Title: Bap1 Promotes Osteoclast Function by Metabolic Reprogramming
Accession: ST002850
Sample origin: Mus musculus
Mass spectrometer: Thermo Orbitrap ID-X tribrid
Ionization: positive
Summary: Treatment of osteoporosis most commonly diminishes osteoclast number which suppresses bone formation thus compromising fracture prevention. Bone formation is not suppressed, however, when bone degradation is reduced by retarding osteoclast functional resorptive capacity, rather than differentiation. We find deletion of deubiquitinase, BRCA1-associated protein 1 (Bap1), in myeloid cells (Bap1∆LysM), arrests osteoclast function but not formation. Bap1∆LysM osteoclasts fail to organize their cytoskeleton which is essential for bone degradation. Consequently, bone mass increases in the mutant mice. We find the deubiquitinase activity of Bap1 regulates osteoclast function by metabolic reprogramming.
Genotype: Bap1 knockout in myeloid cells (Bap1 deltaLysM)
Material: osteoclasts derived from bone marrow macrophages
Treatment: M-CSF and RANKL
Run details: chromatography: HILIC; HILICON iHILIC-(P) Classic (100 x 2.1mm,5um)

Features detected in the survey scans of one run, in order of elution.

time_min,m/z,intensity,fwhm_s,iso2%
3.17,137.107,5.2e3,15,-
3.20,362.326,4.4e4,11,-
3.20,85.076,2.6e4,9,-
3.20,189.069,2.2e4,15,-
3.20,101.060,1.2e4,49,-
3.20,168.077,9.9e3,31,-
3.20,298.115,9.7e3,15,-
3.20,365.207,9.4e3,40,-
3.20,196.108,8.7e3,22,-
3.23,239.175,4.6e4,15,-
3.23,242.284,3.5e4,13,-
3.23,286.310,1.7e4,11,-
3.23,195.088,1.0e4,20,-
3.23,134.081,9.4e3,13,-
3.23,157.086,8.3e3,22,-
3.23,296.186,8.0e3,44,-
3.23,406.243,6.7e3,11,-
3.23,162.076,6.1e3,20,-
3.23,118.067,6.0e3,7,-
3.23,167.101,4.9e3,15,-
3.26,112.050,6.3e4,6,-
3.26,91.054,6.0e4,22,-
3.26,144.102,3.9e4,13,-
3.26,282.191,3.0e4,13,-
3.26,228.196,2.9e4,49,-
3.26,120.084,2.8e4,7,-
3.26,144.081,2.0e4,18,-
3.26,181.122,1.4e4,35,-
3.26,107.049,1.3e4,20,-
3.26,201.087,1.3e4,47,-
3.26,384.178,9.9e3,20,-
3.26,290.160,7.9e3,18,-
3.26,178.086,7.6e3,15,-
3.26,74.097,7.0e3,22,-
3.26,180.102,5.9e3,11,-
3.29,131.049,2.5e4,18,-
3.29,98.073,8.1e3,15,-
3.29,179.093,8.1e3,18,-
3.29,194.069,6.9e3,13,-
3.29,210.050,6.7e3,17,-
